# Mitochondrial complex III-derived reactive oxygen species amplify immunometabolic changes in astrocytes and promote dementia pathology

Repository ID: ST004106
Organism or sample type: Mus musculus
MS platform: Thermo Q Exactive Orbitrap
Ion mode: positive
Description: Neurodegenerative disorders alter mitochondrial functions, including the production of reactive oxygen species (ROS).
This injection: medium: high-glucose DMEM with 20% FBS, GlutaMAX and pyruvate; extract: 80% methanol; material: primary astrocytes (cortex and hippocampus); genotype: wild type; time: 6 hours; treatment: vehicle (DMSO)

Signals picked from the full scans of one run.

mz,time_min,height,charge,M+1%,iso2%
158.092,16.23,8.2e5,1,7,-
175.119,16.27,1.1e8,1,7,-
197.101,16.27,1.1e6,1,8,-
130.097,16.27,5.1e5,-,-,-
176.116,16.29,1.6e6,1,6,3
163.133,16.31,4.3e6,-,-,-
175.125,16.31,6.6e5,-,-,-
83.060,16.33,2.1e6,-,-,-
175.111,16.33,7.5e5,-,-,-
165.051,16.35,4.8e6,1,5,14
123.055,16.35,1.1e6,-,-,-
175.112,16.35,6.4e5,-,-,-
186.034,16.35,6.0e5,-,-,-
152.047,16.48,8.6e5,-,-,-
189.134,16.63,1.5e6,1,7,-
104.070,16.78,1.1e6,-,-,-
322.076,16.84,2.3e6,1,12,2
344.058,16.84,1.1e6,1,14,2
167.048,16.95,6.5e5,-,-,-
225.072,17.23,5.4e5,-,-,-
167.048,17.54,6.3e5,-,-,-
